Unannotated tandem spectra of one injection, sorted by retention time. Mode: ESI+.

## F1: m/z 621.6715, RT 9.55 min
strong (15-100%): m/z 81.0619, 87.0783, 99.1171, 117.1350, 175.1993, 233.2603, 244.2563, 244.7600, 273.2849, 380.3900, 389.4252, 409.4296, 438.4574, 447.4684, 467.9914, 496.5098, 563.5945, 619.5992

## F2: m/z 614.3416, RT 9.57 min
strong (15-100%): m/z 81.0630, 87.0767, 108.1268, 117.1348, 137.1605, 166.1910, 175.2009, 186.1914, 195.2217, 215.2288, 233.2639, 244.2560, 273.2954, 302.8239, 389.4028, 447.4638, 611.6209, 612.1268

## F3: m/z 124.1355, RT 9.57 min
weak (0-15%): m/z 84.0752, 117.0124
strong (15-100%): m/z 124.1350

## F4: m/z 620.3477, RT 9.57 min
strong (15-100%): m/z 99.1209, 115.1200, 117.1353, 157.1628, 175.2012, 186.1977, 215.2269, 244.2587, 380.3973, 389.4057, 409.4205, 429.4485, 438.4510, 447.4613, 467.9877, 496.5178, 545.5744, 564.5958

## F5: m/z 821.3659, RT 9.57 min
weak (0-15%): m/z 157.1820, 166.1936, 371.3806, 764.4613, 769.3251, 798.3605, 817.9020, 818.9485, 819.3789
strong (15-100%): m/z 117.1360, 175.1958, 337.2361, 764.8170, 765.1406, 765.4821, 818.4010, 818.8807, 821.3641

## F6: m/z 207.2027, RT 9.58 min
weak (0-15%): m/z 83.0918, 84.0767, 124.1337, 148.9058, 149.1461, 161.1938, 164.1523, 165.9476, 166.1588, 166.1801
strong (15-100%): m/z 148.1430, 165.1761, 207.2034

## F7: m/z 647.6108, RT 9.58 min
weak (0-15%): m/z 117.1366, 338.2369, 400.9071
strong (15-100%): m/z 337.2329, 647.6051

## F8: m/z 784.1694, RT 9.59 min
weak (0-15%): m/z 81.0623, 200.2005, 319.3383, 337.2311, 445.4028, 486.4450, 554.5738, 670.7177, 780.8027, 780.8523, 782.3746
strong (15-100%): m/z 87.0765, 781.4998, 781.8354, 781.9069, 782.1761, 782.5150, 784.1710

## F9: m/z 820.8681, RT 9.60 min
weak (0-15%): m/z 81.0628, 99.1188, 101.1334, 157.1821, 175.1989, 235.2508, 337.2342, 764.8161, 765.1487, 765.4841, 797.8438, 798.3679, 817.9493
strong (15-100%): m/z 117.1365, 764.4882, 818.3926, 818.8902, 820.8658

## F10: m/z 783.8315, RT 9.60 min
weak (0-15%): m/z 81.0620, 157.1790, 175.2002, 203.1988, 313.3215, 387.3872, 445.4039, 487.5117, 737.7773, 776.5150, 777.8483, 779.8029, 780.8628, 781.8817
strong (15-100%): m/z 87.0775, 781.8296, 782.1733, 783.8367

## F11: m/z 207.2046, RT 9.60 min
weak (0-15%): m/z 83.0930, 124.1357, 125.0991, 125.1161, 148.1117, 149.1272, 149.1519, 151.1332, 164.8861, 165.1406, 166.1604, 167.1650, 188.1545, 190.1721, 191.1462
strong (15-100%): m/z 148.1420, 165.1759, 207.2023

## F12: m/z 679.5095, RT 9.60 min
weak (0-15%): m/z 338.2327, 365.2234, 675.7055, 677.6664
strong (15-100%): m/z 337.2332, 365.2745, 366.2807

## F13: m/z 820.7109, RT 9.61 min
weak (0-15%): m/z 99.0993, 117.1141, 157.1507, 175.1648, 215.2037, 233.2182, 273.2544, 337.1667, 764.3304, 764.6761, 765.3380, 797.6972, 798.2059, 816.7234, 817.8002
strong (15-100%): m/z 818.2270, 818.7327, 820.7072

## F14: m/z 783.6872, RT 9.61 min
weak (0-15%): m/z 87.0594, 99.0990, 148.0339, 236.2080, 359.2826, 389.3262, 438.3677, 447.3728, 447.9109, 725.6404, 737.6511, 779.4689, 779.6628, 781.7791
strong (15-100%): m/z 117.1143, 781.6965, 782.0339, 783.6783

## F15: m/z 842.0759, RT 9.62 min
weak (0-15%): m/z 117.1143, 175.1663, 273.2402, 331.2872, 337.1670, 338.1728, 496.9276, 505.4391, 583.5084, 783.3467, 783.6797, 784.0062, 784.3716, 795.7043, 838.7628
strong (15-100%): m/z 840.0877, 840.4272, 842.0778

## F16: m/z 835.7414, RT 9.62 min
weak (0-15%): m/z 137.1384, 438.3671, 496.9228, 525.9567, 737.6425
strong (15-100%): m/z 87.0606, 99.0991, 157.1529, 175.1628, 337.1693, 447.3804, 467.3993, 583.4973, 783.6848, 795.7018, 833.2568, 833.7589, 835.7336

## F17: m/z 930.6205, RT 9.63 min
weak (0-15%): m/z 87.0430, 186.1245, 389.2549, 447.2970, 505.3295, 563.3799, 564.3842, 621.4192, 679.4623, 737.5029, 880.6107, 907.6078, 908.1074, 921.1743, 927.1882
strong (15-100%): m/z 928.1455, 928.6417, 930.6191

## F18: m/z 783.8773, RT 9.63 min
weak (0-15%): m/z 87.0424, 117.0911, 175.1323, 380.2520, 505.3320, 525.3447, 563.3845, 621.4218, 719.4992, 776.5557, 780.5383, 781.4183, 781.5501, 782.0589
strong (15-100%): m/z 781.2034, 781.8755, 782.2087, 783.8708

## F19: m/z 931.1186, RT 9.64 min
weak (0-15%): m/z 81.0314, 87.0437, 175.1352, 331.2220, 505.3306, 563.3801, 679.4617, 853.5947, 878.5966, 879.5722, 880.6212, 907.6112, 908.1060, 908.6232
strong (15-100%): m/z 928.1379, 928.6448, 929.1566, 931.1188

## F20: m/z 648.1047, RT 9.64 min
weak (0-15%): m/z 117.0901, 186.1247, 284.2946, 325.2208, 338.1092, 632.6472, 646.4372
strong (15-100%): m/z 337.1047, 648.1076

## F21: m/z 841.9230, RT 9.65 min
weak (0-15%): m/z 99.0801, 117.0907, 337.1062, 383.2638, 612.4112, 737.5076, 756.4916, 783.1929, 783.5335, 783.8790, 784.2073, 784.5391, 795.5442, 838.2838, 839.6241
strong (15-100%): m/z 839.9295, 840.2668, 841.9179

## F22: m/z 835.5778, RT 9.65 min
weak (0-15%): m/z 117.0903, 157.1224, 244.1728, 612.4148, 679.4606, 782.8568
strong (15-100%): m/z 87.0458, 99.0807, 115.0748, 389.2509, 447.2940, 496.3348, 505.3354, 783.5348, 795.5388, 833.0949, 833.6003, 835.5742

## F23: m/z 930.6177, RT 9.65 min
weak (0-15%): m/z 87.0441, 117.0910, 175.1278, 203.1293, 261.1729, 505.3292, 737.5048, 795.5341, 907.6181, 908.1195, 908.6204, 926.1467, 926.6692, 927.1741, 927.6494
strong (15-100%): m/z 928.1440, 928.6447, 930.6210

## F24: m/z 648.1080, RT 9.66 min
weak (0-15%): m/z 108.0862, 115.0744, 117.0918, 215.1441, 228.8207, 338.1107, 646.4186, 646.4720
strong (15-100%): m/z 337.1041, 648.1075

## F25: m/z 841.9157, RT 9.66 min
weak (0-15%): m/z 87.0426, 233.1740, 337.1011, 438.2873, 447.2967, 467.8099, 496.3142, 505.3201, 554.3713, 563.3770, 679.4604, 737.4984, 783.5334, 784.2167, 837.5858
strong (15-100%): m/z 839.9280, 840.2601, 841.9149

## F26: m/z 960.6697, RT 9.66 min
weak (0-15%): m/z 87.0438, 99.0779, 118.0949, 175.1343, 337.0969, 622.4178, 680.4633, 737.4722, 851.5677, 949.6465, 957.1495, 957.6659, 957.9963, 958.6263, 958.6962, 959.1129
strong (15-100%): m/z 958.1901, 960.6631

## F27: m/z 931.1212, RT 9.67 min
weak (0-15%): m/z 81.0309, 87.0431, 117.0912, 203.1281, 795.5420, 843.5579, 853.5917, 880.5983, 880.9581, 907.6145, 908.1182, 908.6210, 926.6757, 927.6753
strong (15-100%): m/z 928.1444, 928.6472, 929.1559, 931.1207

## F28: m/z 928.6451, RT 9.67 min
weak (0-15%): m/z 139.0744, 175.1349, 203.1300, 261.1714, 853.5813, 909.1262, 924.6631, 924.7196, 925.6615, 926.1298, 926.1829, 926.6561, 926.7112
strong (15-100%): m/z 87.0428, 907.6176, 908.1121, 908.6143, 928.6470

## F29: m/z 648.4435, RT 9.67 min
weak (0-15%): m/z 99.0797, 117.0917, 175.1298, 215.1473, 228.8202, 273.1926, 447.2917, 621.4376, 632.6425, 634.6471, 646.4330, 646.9280
strong (15-100%): m/z 337.1054, 338.1083, 648.4427

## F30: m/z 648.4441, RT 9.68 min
weak (0-15%): m/z 81.0289, 115.0763, 117.0910, 157.1217, 186.1231, 273.1880, 284.3011, 338.1080, 633.6401, 646.4575, 646.8018, 646.9218
strong (15-100%): m/z 337.1050, 648.4443

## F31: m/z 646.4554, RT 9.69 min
weak (0-15%): m/z 117.0923, 175.1391, 215.1442, 228.8183, 247.8321, 284.2916, 313.2037, 331.7461, 344.9091, 379.2420, 438.2899, 447.2976, 496.3339, 633.6298
strong (15-100%): m/z 186.1230, 233.1743, 337.1024, 632.6237

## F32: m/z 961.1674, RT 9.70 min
weak (0-15%): m/z 87.0427, 117.0911, 175.1327, 186.1236, 233.1761, 337.1089, 389.2549, 795.5486, 931.1349, 951.1782, 957.1841, 957.6862, 959.3268
strong (15-100%): m/z 958.1849, 958.6882, 959.1911, 959.6558, 961.1671

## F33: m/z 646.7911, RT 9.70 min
weak (0-15%): m/z 81.0319, 99.0815, 117.0903, 175.1354, 186.1238, 215.1436, 244.1643, 247.8273, 338.1042, 389.2586, 496.3279, 505.3373, 525.3650, 563.3774, 621.4243, 632.6343, 646.7835
strong (15-100%): m/z 337.1061

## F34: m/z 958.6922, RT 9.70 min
weak (0-15%): m/z 389.2458, 429.2873, 737.4966, 872.5703, 873.1005, 910.7877, 956.0388
strong (15-100%): m/z 87.0434, 117.0900, 337.1010, 505.3372, 621.4107, 679.4551, 795.5609, 955.3606, 956.1992, 957.1804, 958.6890

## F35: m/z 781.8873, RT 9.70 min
strong (15-100%): m/z 87.0449, 101.0707, 117.0910, 175.1345, 206.1360, 233.1729, 258.1595, 267.1647, 447.2930, 525.3495, 563.3817, 679.4656, 737.4935, 778.5433, 779.5122, 779.5455, 780.2349, 781.8864

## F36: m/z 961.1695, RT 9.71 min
weak (0-15%): m/z 87.0440, 117.0899, 233.1743, 337.1049, 621.4265, 679.4589, 737.5029, 795.5534, 853.5909, 911.6290, 957.1642, 957.6691, 958.1208, 959.1868
strong (15-100%): m/z 958.1873, 958.6870, 959.6614, 961.1677

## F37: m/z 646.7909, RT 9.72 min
weak (0-15%): m/z 81.0314, 186.1255, 215.1463, 247.8263, 255.1551, 273.1888, 302.2079, 338.1074, 364.2460, 380.2449, 389.2456, 409.2663, 447.3002, 467.3137, 621.4269, 632.6344
strong (15-100%): m/z 117.0920, 337.1034

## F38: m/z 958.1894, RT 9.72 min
weak (0-15%): m/z 619.4028
strong (15-100%): m/z 87.0437, 117.0902, 175.1331, 233.1747, 389.2437, 447.2983, 505.3352, 563.3727, 621.4164, 679.4533, 737.5038, 795.5381, 853.5847, 873.5948, 955.7226, 956.2179, 958.1830

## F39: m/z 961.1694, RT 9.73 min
weak (0-15%): m/z 117.0897, 175.1279, 447.3040, 505.3475, 563.3818, 621.4202, 679.4625, 737.5125, 738.5098, 853.5920, 957.1725, 957.6956, 958.0115, 959.1915, 959.6653
strong (15-100%): m/z 958.1896, 958.6926, 961.1697

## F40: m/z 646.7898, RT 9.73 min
weak (0-15%): m/z 99.0804, 175.1315, 186.1246, 233.1748, 244.1739, 267.1761, 284.2926, 306.2069, 325.8948, 438.2896, 447.2952, 467.3019, 564.3887, 621.4258, 646.7850
strong (15-100%): m/z 117.0911, 337.1039, 389.2579

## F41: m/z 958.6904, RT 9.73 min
strong (15-100%): m/z 87.0440, 117.0907, 233.1750, 244.1676, 389.2510, 447.2961, 505.3346, 563.3767, 621.4207, 679.4571, 737.4899, 738.5150, 795.5459, 911.6364, 955.7057, 956.2231, 957.1685, 958.6893

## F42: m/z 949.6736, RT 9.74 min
strong (15-100%): m/z 115.0735, 117.0900, 175.1329, 186.1240, 233.1723, 244.1682, 273.1864, 302.2054, 331.2235, 447.2925, 505.3345, 621.4240, 679.4590, 737.4987, 795.5485, 945.6472, 946.1489, 946.6545

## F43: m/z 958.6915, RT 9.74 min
weak (0-15%): m/z 99.0816, 175.1335, 447.2890, 505.3398, 621.4203, 679.4617, 795.5468, 853.5664, 853.5969, 854.6035, 912.6372, 950.1948, 955.7139, 956.2123, 957.1760
strong (15-100%): m/z 117.0911, 737.5082, 958.6906

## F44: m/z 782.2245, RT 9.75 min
strong (15-100%): m/z 87.0442, 99.0792, 117.0898, 157.1254, 233.1718, 273.1815, 325.2213, 340.2798, 496.3246, 496.8308, 563.3781, 564.3768, 621.4109, 679.4590, 699.4946, 779.5159, 780.5394, 782.2212

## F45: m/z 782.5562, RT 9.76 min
strong (15-100%): m/z 81.0323, 99.0803, 175.1343, 325.2233, 438.2788, 467.3069, 496.3248, 505.3253, 525.3490, 553.3594, 583.3978, 612.9208, 679.4529, 737.5160, 779.5072, 780.5502, 780.8853, 782.5598

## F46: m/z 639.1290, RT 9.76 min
strong (15-100%): m/z 99.0804, 117.0907, 175.1328, 186.1281, 247.8309, 267.1745, 273.1832, 380.2476, 389.2541, 409.2631, 438.2883, 438.7822, 447.2886, 467.3105, 505.3338, 636.9300, 637.1818, 637.4296

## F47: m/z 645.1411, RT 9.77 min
strong (15-100%): m/z 81.0307, 117.0917, 175.1331, 186.1235, 233.1759, 244.1657, 247.8288, 248.1647, 305.8741, 306.2061, 380.7468, 389.2526, 409.2677, 447.2913, 505.3356, 563.3765, 621.4158, 622.4200

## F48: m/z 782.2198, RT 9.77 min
weak (0-15%): m/z 244.1647, 409.2729, 438.2924, 496.3293, 776.2212
strong (15-100%): m/z 87.0434, 101.0951, 117.0893, 306.2054, 325.2196, 447.2921, 505.3337, 554.3738, 737.4992, 779.5101, 779.5461, 780.5782, 782.2219

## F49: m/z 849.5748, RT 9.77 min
weak (0-15%): m/z 87.0438, 115.0752, 157.1246, 337.1070, 365.1419, 547.0582, 797.5490, 806.5561, 826.5806, 827.0756, 845.5819, 845.6575, 846.0960, 846.9025, 847.2526
strong (15-100%): m/z 847.1007, 847.5939, 849.5756

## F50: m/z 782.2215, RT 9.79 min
weak (0-15%): m/z 99.0802, 273.1862, 306.2078, 383.2651, 389.2509, 438.2936, 447.2969, 467.3163, 554.8724, 621.4199, 780.2355
strong (15-100%): m/z 175.1336, 679.4615, 737.4902, 776.8868, 780.5685, 780.6578, 782.2228

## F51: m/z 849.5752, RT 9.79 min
weak (0-15%): m/z 99.0818, 157.1208, 197.1214, 272.1794, 337.1039, 698.4493, 783.1949, 797.5473, 826.5764, 827.0797, 828.0770, 845.5941, 846.5901, 846.9004, 847.3824
strong (15-100%): m/z 847.1030, 847.6017, 849.5724

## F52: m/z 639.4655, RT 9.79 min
strong (15-100%): m/z 81.0317, 87.0445, 117.0901, 157.1225, 175.1339, 215.1412, 233.1762, 247.8321, 380.2419, 409.2709, 447.2926, 467.3153, 563.3804, 621.4181, 637.1901, 637.4373, 637.7007, 637.9370

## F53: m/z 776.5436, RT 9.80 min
strong (15-100%): m/z 87.0429, 117.0909, 157.1028, 175.1299, 186.1255, 206.1404, 233.1775, 267.1755, 305.8696, 409.2614, 447.2953, 467.3121, 496.3282, 505.3350, 525.3549, 554.3761, 583.3875, 679.4606

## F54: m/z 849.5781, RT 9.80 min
weak (0-15%): m/z 99.0800, 117.0916, 159.1433, 195.1467, 337.1092, 807.9976, 826.5742, 827.0639, 845.0747, 845.5842, 845.7869, 845.9002, 846.5768, 846.6717, 847.2471
strong (15-100%): m/z 847.0894, 847.5975, 849.5757

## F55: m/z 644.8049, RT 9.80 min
strong (15-100%): m/z 81.0314, 99.0794, 117.0897, 175.1312, 186.1252, 215.1440, 244.1668, 247.8326, 267.1791, 351.2238, 389.2579, 409.2665, 438.2861, 447.2930, 467.3091, 505.3371, 563.3759, 641.4389

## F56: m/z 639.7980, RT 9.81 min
strong (15-100%): m/z 81.0306, 117.0915, 157.1206, 233.1740, 244.1631, 247.8319, 267.1768, 273.1840, 305.8747, 371.2480, 438.2836, 447.2934, 467.3128, 497.3379, 505.3369, 636.9402, 637.1870, 637.4407

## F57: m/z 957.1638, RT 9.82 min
weak (0-15%): m/z 99.0808, 447.2954, 505.3344, 621.4136, 679.4573, 738.5134, 853.5786, 911.6259, 936.6339, 954.6746
strong (15-100%): m/z 87.0439, 389.2519, 563.3765, 737.5081, 795.5432, 937.1311, 955.1835, 957.1649

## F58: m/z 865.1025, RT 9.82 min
weak (0-15%): m/z 117.0910, 215.1488, 322.2321, 358.8134, 784.2049, 841.9285, 842.5784, 860.5754, 862.1283, 863.1281, 863.5704
strong (15-100%): m/z 157.1188, 365.1425, 860.9149, 861.2549, 861.5886, 862.6226, 865.0987

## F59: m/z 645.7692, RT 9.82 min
strong (15-100%): m/z 81.0294, 87.0445, 99.0809, 175.1333, 186.1240, 215.1448, 244.1663, 247.8293, 267.1747, 302.2068, 305.8738, 331.2173, 337.1014, 389.2482, 447.2951, 505.3314, 563.3765, 621.4188

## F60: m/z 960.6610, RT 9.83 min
weak (0-15%): m/z 87.0437, 117.0899, 389.2516, 505.3349, 563.3777, 679.4565, 737.5046, 795.5372, 853.5880, 936.6346, 937.1369, 956.7084, 957.1628, 957.6695, 957.9861, 958.1816
strong (15-100%): m/z 958.6880, 960.6635

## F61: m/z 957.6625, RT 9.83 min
strong (15-100%): m/z 87.0430, 99.0797, 117.0910, 203.1310, 505.3375, 563.3833, 621.4164, 679.4572, 680.4665, 737.4972, 795.5453, 936.6371, 937.1427, 937.6525, 954.6882, 955.1912, 955.6986, 957.6625

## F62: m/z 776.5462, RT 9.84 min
strong (15-100%): m/z 99.0803, 117.0898, 233.1730, 286.8564, 331.2221, 342.9126, 389.2563, 409.2700, 438.2879, 447.2931, 467.3054, 496.3283, 505.3307, 525.3510, 563.3832, 612.4131, 621.4153, 737.5003

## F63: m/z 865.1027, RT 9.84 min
weak (0-15%): m/z 255.2264, 365.1396, 648.4744, 785.5134, 841.5967, 841.9117, 860.5977, 860.9171, 861.5978, 861.6620, 861.7026, 861.9088
strong (15-100%): m/z 861.2639, 862.1165, 862.6129, 863.1265, 863.5726, 865.1005

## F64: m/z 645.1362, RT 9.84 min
strong (15-100%): m/z 81.0304, 87.0447, 117.0901, 118.0960, 186.1284, 233.1746, 244.1662, 247.8330, 273.1873, 325.2195, 380.7509, 389.2548, 438.2890, 447.2958, 505.3362, 563.3795, 574.3883, 621.4183

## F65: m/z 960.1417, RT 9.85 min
weak (0-15%): m/z 87.0428, 99.0796, 117.0893, 505.3365, 563.3755, 621.4189, 679.4645, 737.5037, 795.5449, 911.6269, 936.6417, 937.1458, 937.6443, 957.9996
strong (15-100%): m/z 957.1693, 957.6650, 958.1804, 960.1443

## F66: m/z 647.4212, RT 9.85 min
weak (0-15%): m/z 81.0308, 87.0440, 99.0789, 117.0907, 118.0960, 186.1241, 244.1649, 247.8284, 273.1876, 305.8746, 325.8904, 389.2518, 447.2911, 505.3322, 563.3737, 621.4138
strong (15-100%): m/z 337.1062, 338.1120

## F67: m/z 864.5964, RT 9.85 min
weak (0-15%): m/z 115.0768, 175.1333, 215.1661, 255.2289, 785.5408, 841.9188, 842.2569, 843.5695, 860.2576, 861.2541, 861.3164, 861.5988, 861.7082, 862.1119, 862.6266
strong (15-100%): m/z 860.5925, 860.9134, 864.6033

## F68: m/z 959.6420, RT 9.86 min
weak (0-15%): m/z 87.0441, 117.0904, 203.1282, 447.3007, 563.3794, 679.4616, 737.5076, 795.5532, 936.6346, 937.1345, 937.6478, 955.1884, 955.6891, 956.1976, 958.0049
strong (15-100%): m/z 957.1677, 957.6642, 959.6422

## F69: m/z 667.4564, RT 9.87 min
weak (0-15%): m/z 117.0929, 175.1317, 186.1191, 215.1475, 247.8273, 293.1871, 337.0984, 367.1531, 395.0323, 409.2744, 447.2881, 621.4214, 648.4409, 664.4512, 665.1424, 665.4494, 665.8056
strong (15-100%): m/z 667.4584

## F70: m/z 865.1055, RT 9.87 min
weak (0-15%): m/z 87.0436, 117.0922, 157.1188, 255.2336, 365.1416, 533.2534, 784.1971, 786.5827, 842.6148, 861.4709, 862.1278, 863.1346, 863.5751
strong (15-100%): m/z 860.9258, 861.2582, 861.5930, 862.6298, 865.1011

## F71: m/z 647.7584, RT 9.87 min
weak (0-15%): m/z 81.0304, 87.0431, 99.0808, 186.1197, 233.1727, 247.8329, 267.1798, 325.2216, 338.1094, 389.2506, 438.2907, 447.2932, 467.3152, 505.3354, 563.3818, 621.4227
strong (15-100%): m/z 337.1056, 647.7646

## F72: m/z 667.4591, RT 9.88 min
weak (0-15%): m/z 87.0405, 115.0761, 175.1355, 215.1493, 264.2654, 331.2394, 387.2369, 447.2871, 496.3344, 525.8520, 545.3660, 563.3756, 648.4443, 660.4597, 664.4578, 665.4641, 665.9528
strong (15-100%): m/z 667.4569

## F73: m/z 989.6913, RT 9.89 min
weak (0-15%): m/z 81.0298, 117.0898, 313.2117, 737.5026, 872.6680, 881.6056, 902.5957, 902.6484, 911.1525, 960.1725, 985.6971, 986.2114, 986.6956, 987.6041, 987.7151
strong (15-100%): m/z 987.2082, 987.7338, 989.6887

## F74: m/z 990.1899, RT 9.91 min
weak (0-15%): m/z 87.0462, 101.0709, 337.1022, 338.1136, 447.2907, 737.5076, 795.5630, 960.1630, 961.1813, 986.1962, 986.6885, 987.1928, 987.6444, 987.7123, 988.2131, 988.3405
strong (15-100%): m/z 988.6723, 990.1901

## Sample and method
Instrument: maXis
This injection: run type: blank
Study: Danone fermentation study
Keywords: fecal, fermentation, fermented foods
